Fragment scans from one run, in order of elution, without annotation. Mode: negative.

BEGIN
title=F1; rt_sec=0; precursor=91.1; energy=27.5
58.9 ... 6
70.9 ... 6
89.0 ... 4
90.9 ... 100
END

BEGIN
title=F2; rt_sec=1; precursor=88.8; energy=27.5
88.1 ... 16
89.0 ... 100
END

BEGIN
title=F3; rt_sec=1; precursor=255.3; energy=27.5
93.1 ... 5
192.0 ... 14
211.0 ... 14
228.1 ... 4
236.9 ... 100
238.0 ... 19
246.2 ... 4
247.0 ... 5
255.0 ... 27
END

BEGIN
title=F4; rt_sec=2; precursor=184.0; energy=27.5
57.2 ... 7
89.0 ... 23
93.1 ... 9
99.0 ... 17
108.9 ... 23
110.9 ... 8
113.0 ... 6
125.2 ... 8
139.1 ... 100
139.9 ... 12
140.9 ... 14
147.1 ... 7
153.3 ... 12
155.1 ... 8
156.6 ... 8
165.0 ... 69
165.9 ... 6
171.9 ... 16
END

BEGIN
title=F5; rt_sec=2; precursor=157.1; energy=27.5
83.1 ... 1
99.1 ... 1
111.0 ... 1
113.0 ... 5
130.1 ... 1
137.9 ... 1
139.0 ... 6
157.0 ... 100
END

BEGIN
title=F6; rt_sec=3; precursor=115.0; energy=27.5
58.9 ... 1
71.0 ... 1
97.1 ... 1
114.9 ... 100
END

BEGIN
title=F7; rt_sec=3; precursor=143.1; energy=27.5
96.9 ... 3
99.0 ... 7
100.1 ... 1
101.9 ... 1
113.1 ... 2
114.2 ... 3
114.8 ... 1
123.9 ... 3
125.0 ... 3
143.0 ... 100
END

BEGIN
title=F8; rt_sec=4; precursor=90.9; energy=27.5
58.9 ... 7
71.0 ... 7
75.0 ... 1
89.0 ... 6
91.0 ... 100
END

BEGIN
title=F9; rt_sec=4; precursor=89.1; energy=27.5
87.9 ... 9
88.9 ... 100
END

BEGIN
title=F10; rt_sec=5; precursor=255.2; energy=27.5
193.1 ... 4
195.0 ... 4
197.1 ... 11
210.9 ... 24
233.9 ... 10
235.9 ... 8
236.9 ... 100
238.1 ... 30
240.0 ... 6
241.0 ... 8
244.9 ... 10
246.3 ... 15
255.0 ... 43
END

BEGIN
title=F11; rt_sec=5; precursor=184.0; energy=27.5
57.0 ... 5
69.0 ... 13
81.1 ... 6
89.0 ... 63
100.9 ... 15
109.1 ... 22
112.9 ... 11
116.9 ... 7
132.5 ... 6
137.2 ... 19
139.1 ... 100
139.9 ... 16
141.0 ... 20
153.0 ... 5
155.2 ... 15
155.8 ... 7
165.0 ... 65
166.1 ... 16
END

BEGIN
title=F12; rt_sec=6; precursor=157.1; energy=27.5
71.0 ... 1
73.0 ... 1
85.0 ... 1
86.9 ... 2
96.0 ... 2
101.0 ... 1
111.1 ... 2
112.1 ... 1
113.0 ... 8
113.8 ... 1
115.0 ... 1
138.0 ... 3
138.9 ... 5
157.1 ... 100
END

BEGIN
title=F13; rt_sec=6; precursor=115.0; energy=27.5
70.9 ... 2
96.9 ... 1
115.0 ... 100
END

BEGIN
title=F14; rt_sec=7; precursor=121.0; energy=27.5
77.0 ... 4
92.9 ... 1
121.0 ... 100
END

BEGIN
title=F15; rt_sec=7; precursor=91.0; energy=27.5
59.0 ... 6
70.9 ... 6
88.9 ... 5
90.9 ... 100
END

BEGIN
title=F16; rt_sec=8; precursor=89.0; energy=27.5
87.9 ... 8
88.9 ... 100
END

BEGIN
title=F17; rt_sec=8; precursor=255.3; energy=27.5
210.9 ... 4
235.7 ... 8
237.0 ... 100
238.1 ... 6
245.5 ... 9
246.7 ... 6
248.5 ... 10
253.5 ... 5
255.0 ... 23
END

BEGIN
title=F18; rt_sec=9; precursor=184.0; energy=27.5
57.0 ... 6
68.9 ... 5
89.1 ... 41
97.0 ... 7
100.9 ... 7
109.0 ... 6
113.1 ... 6
125.1 ... 8
139.0 ... 100
140.1 ... 19
140.8 ... 7
155.0 ... 10
165.1 ... 44
166.1 ... 16
END

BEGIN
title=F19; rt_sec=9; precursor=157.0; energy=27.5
81.1 ... 1
110.9 ... 1
112.9 ... 7
127.9 ... 1
138.0 ... 1
139.1 ... 5
157.0 ... 100
END

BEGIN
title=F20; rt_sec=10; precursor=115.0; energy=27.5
97.0 ... 2
114.9 ... 100
END

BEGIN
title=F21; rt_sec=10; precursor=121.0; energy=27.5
77.0 ... 3
93.1 ... 2
121.0 ... 100
END

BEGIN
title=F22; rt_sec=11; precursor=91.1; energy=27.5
59.0 ... 6
70.9 ... 7
88.9 ... 4
90.9 ... 100
END

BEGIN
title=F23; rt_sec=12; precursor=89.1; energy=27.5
88.1 ... 11
88.9 ... 100
END

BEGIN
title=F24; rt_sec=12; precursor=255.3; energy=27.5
111.0 ... 4
192.1 ... 10
210.0 ... 8
211.0 ... 23
227.1 ... 7
236.2 ... 26
236.9 ... 100
237.9 ... 18
246.9 ... 8
255.2 ... 58
END

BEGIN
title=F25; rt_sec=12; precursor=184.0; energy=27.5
68.9 ... 6
72.9 ... 7
89.0 ... 56
96.8 ... 7
100.9 ... 16
109.0 ... 6
112.0 ... 6
121.3 ... 8
124.9 ... 4
134.0 ... 4
137.2 ... 7
139.0 ... 96
140.4 ... 11
141.1 ... 22
165.0 ... 100
166.0 ... 24
166.7 ... 12
167.9 ... 6
END

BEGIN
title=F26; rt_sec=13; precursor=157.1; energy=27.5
67.9 ... 1
71.0 ... 1
84.9 ... 1
95.0 ... 1
99.1 ... 1
101.0 ... 2
113.1 ... 4
114.1 ... 1
129.3 ... 1
139.0 ... 5
157.1 ... 100
END

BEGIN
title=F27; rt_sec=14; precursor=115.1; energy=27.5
70.9 ... 2
97.0 ... 1
114.9 ... 100
END

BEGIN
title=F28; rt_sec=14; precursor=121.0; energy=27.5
76.9 ... 5
93.0 ... 1
121.0 ... 100
END

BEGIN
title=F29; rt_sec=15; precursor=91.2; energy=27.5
59.0 ... 6
71.0 ... 8
89.0 ... 2
90.9 ... 100
END

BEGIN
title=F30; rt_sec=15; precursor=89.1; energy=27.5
88.0 ... 8
88.9 ... 100
END

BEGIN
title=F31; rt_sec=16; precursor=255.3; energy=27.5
115.1 ... 6
167.2 ... 4
192.1 ... 6
211.0 ... 14
212.1 ... 4
236.9 ... 100
238.1 ... 28
246.3 ... 4
255.2 ... 26
END

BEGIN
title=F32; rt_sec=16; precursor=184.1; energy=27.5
69.0 ... 21
73.0 ... 9
88.9 ... 80
93.0 ... 9
101.2 ... 9
107.8 ... 6
109.0 ... 15
113.1 ... 7
125.1 ... 14
132.9 ... 5
139.0 ... 97
140.0 ... 23
141.0 ... 26
153.0 ... 7
154.9 ... 18
157.1 ... 6
165.0 ... 100
167.1 ... 17
END

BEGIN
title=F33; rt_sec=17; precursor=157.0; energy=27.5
94.9 ... 1
97.1 ... 1
111.0 ... 2
112.9 ... 7
113.9 ... 1
130.3 ... 1
138.4 ... 2
139.2 ... 4
157.1 ... 100
END

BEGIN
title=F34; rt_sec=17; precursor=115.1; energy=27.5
71.0 ... 1
87.0 ... 1
97.0 ... 1
114.9 ... 100
END

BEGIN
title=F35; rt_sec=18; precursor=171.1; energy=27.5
57.0 ... 2
71.2 ... 4
101.8 ... 1
108.9 ... 1
115.0 ... 3
125.1 ... 9
126.1 ... 3
127.1 ... 25
127.9 ... 2
129.2 ... 1
138.0 ... 1
141.0 ... 4
143.0 ... 1
151.2 ... 3
152.0 ... 7
153.0 ... 16
153.9 ... 3
171.1 ... 100
END

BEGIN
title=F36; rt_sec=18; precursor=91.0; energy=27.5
59.0 ... 4
70.9 ... 9
88.8 ... 4
91.0 ... 100
END

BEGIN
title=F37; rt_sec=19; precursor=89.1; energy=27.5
60.0 ... 1
89.0 ... 100
END

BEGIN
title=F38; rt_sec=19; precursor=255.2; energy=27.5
192.3 ... 6
199.2 ... 6
211.2 ... 13
211.9 ... 5
235.9 ... 4
236.9 ... 100
246.6 ... 13
255.2 ... 20
END

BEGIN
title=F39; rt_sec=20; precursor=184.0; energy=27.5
56.9 ... 7
69.0 ... 9
73.1 ... 6
88.8 ... 63
93.0 ... 7
96.1 ... 16
96.9 ... 6
101.0 ... 13
109.0 ... 27
120.6 ... 7
137.2 ... 10
139.1 ... 100
140.0 ... 8
141.1 ... 9
154.0 ... 6
165.0 ... 48
165.9 ... 16
167.0 ... 14
END

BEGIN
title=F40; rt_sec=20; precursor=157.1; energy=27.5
96.9 ... 1
111.1 ... 1
112.1 ... 2
113.0 ... 8
113.9 ... 1
115.0 ... 1
128.2 ... 2
129.9 ... 1
137.9 ... 1
139.0 ... 5
140.1 ... 2
157.0 ... 100
END

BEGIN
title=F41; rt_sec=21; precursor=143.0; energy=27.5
70.9 ... 1
96.8 ... 1
99.1 ... 6
111.9 ... 1
125.0 ... 7
143.0 ... 100
END

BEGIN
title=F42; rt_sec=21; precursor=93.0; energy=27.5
92.9 ... 100
END

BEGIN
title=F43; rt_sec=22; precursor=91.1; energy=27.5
59.0 ... 5
71.0 ... 7
88.9 ... 4
90.8 ... 100
END

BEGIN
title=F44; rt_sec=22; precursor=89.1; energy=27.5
88.2 ... 12
89.0 ... 100
END

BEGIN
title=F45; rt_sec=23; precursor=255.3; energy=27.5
112.9 ... 5
195.2 ... 5
210.7 ... 19
212.2 ... 5
227.3 ... 4
232.7 ... 7
235.7 ... 13
236.8 ... 100
238.0 ... 28
245.9 ... 8
246.9 ... 10
255.1 ... 12
END

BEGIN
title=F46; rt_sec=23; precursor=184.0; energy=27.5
57.0 ... 23
86.8 ... 9
89.1 ... 43
96.4 ... 5
100.9 ... 12
109.1 ... 24
113.0 ... 7
124.7 ... 6
126.0 ... 9
132.1 ... 6
136.9 ... 12
139.1 ... 100
140.0 ... 28
141.1 ... 20
165.1 ... 66
166.1 ... 29
167.1 ... 7
184.1 ... 8
END

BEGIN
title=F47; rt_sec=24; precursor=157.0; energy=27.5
95.1 ... 1
96.9 ... 1
111.1 ... 2
112.1 ... 1
113.0 ... 6
114.2 ... 2
127.1 ... 1
127.9 ... 2
129.1 ... 2
129.9 ... 1
138.0 ... 1
139.0 ... 7
140.0 ... 1
141.0 ... 1
157.0 ... 100
END

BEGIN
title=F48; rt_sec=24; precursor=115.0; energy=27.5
71.1 ... 2
96.9 ... 2
115.1 ... 100
END

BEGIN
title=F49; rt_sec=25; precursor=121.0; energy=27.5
77.0 ... 3
121.0 ... 100
END

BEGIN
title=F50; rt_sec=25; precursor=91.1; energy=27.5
59.0 ... 5
70.9 ... 9
89.0 ... 4
91.0 ... 100
END

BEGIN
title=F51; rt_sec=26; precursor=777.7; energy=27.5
659.1 ... 18
680.6 ... 25
708.7 ... 32
741.1 ... 83
744.9 ... 47
754.5 ... 95
758.9 ... 100
760.2 ... 24
END

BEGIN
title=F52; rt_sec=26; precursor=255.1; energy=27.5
139.9 ... 5
152.9 ... 4
175.2 ... 5
181.1 ... 5
183.4 ... 11
200.1 ... 6
210.8 ... 35
216.1 ... 7
232.9 ... 4
236.1 ... 22
237.0 ... 100
238.0 ... 19
245.8 ... 37
246.5 ... 6
255.4 ... 34
END

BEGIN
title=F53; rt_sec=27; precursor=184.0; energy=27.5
69.0 ... 9
85.1 ... 6
89.0 ... 38
92.9 ... 6
109.0 ... 14
111.9 ... 12
112.9 ... 6
114.1 ... 4
125.4 ... 12
139.0 ... 100
140.0 ... 12
141.0 ... 16
154.8 ... 9
157.0 ... 11
165.0 ... 47
166.0 ... 16
END

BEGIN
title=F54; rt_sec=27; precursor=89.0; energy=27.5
88.9 ... 100
END

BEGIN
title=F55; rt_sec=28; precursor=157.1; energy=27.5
83.0 ... 1
86.0 ... 2
100.9 ... 2
111.0 ... 2
112.0 ... 1
113.0 ... 11
116.8 ... 1
125.0 ... 1
125.7 ... 2
126.9 ... 1
127.9 ... 1
128.9 ... 1
138.3 ... 3
139.0 ... 7
157.0 ... 100
END

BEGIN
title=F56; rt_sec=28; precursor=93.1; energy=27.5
92.9 ... 100
END

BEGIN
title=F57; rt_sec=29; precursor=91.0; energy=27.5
59.0 ... 7
71.0 ... 10
88.9 ... 3
90.9 ... 100
END

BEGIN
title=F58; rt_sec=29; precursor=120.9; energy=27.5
76.9 ... 4
120.9 ... 100
END

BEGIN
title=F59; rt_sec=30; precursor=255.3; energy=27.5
138.0 ... 4
211.0 ... 8
225.2 ... 7
235.8 ... 20
236.9 ... 100
238.0 ... 10
245.7 ... 12
255.1 ... 22
END

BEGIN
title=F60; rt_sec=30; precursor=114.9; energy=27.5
70.9 ... 1
96.8 ... 2
114.9 ... 100
END

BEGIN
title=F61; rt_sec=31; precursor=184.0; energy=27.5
69.0 ... 10
88.9 ... 42
93.2 ... 15
100.9 ... 10
108.9 ... 18
121.1 ... 15
123.0 ... 23
125.2 ... 10
137.2 ... 7
139.1 ... 100
140.1 ... 13
141.2 ... 10
148.2 ... 7
155.1 ... 13
156.0 ... 7
163.0 ... 8
165.0 ... 94
166.1 ... 24
END

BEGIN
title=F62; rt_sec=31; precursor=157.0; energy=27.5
95.0 ... 1
111.0 ... 1
112.2 ... 2
113.1 ... 7
114.0 ... 1
120.9 ... 1
125.0 ... 1
129.0 ... 1
138.0 ... 3
138.9 ... 5
157.0 ... 100
END

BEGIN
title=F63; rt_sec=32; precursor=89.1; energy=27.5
87.9 ... 9
89.0 ... 100
END

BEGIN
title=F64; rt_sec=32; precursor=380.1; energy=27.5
158.9 ... 13
181.0 ... 4
264.1 ... 7
282.0 ... 100
283.0 ... 9
362.0 ... 13
END

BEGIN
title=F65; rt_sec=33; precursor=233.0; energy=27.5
144.9 ... 100
170.9 ... 18
215.0 ... 6
END

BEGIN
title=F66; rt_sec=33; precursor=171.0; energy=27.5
126.9 ... 100
END

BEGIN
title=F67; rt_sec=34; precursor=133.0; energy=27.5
114.9 ... 53
132.9 ... 100
END

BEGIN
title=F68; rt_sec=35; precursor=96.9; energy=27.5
79.1 ... 1
97.0 ... 100
END

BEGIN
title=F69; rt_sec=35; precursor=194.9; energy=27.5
177.0 ... 100
END

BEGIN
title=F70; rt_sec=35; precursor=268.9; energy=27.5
171.1 ... 100
END

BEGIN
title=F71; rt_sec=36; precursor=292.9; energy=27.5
195.0 ... 100
END

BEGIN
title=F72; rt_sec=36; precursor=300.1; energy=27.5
96.9 ... 56
184.0 ... 9
199.0 ... 100
201.0 ... 5
264.1 ... 14
282.1 ... 84
END

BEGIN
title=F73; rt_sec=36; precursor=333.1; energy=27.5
153.0 ... 100
241.0 ... 61
END

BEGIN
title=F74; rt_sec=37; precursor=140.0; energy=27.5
78.9 ... 100
140.0 ... 32
END

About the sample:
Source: Rattus norvegicus
Instrument: Thermo Q Exactive Orbitrap
Preparation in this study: Brain hemisphere flash frozen in liquid nitrogen; reversed phase ACE Excel 2 C18-PFP column (100 x 2.1 mm, 2 um); Thermo Q Exactive Orbitrap, positive and negative modes.
Material: brain tissue
Method: negative mode, reversed phase C18-PFP
Run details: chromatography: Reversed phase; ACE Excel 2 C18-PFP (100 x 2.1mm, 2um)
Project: Cocaine administration and withdrawal
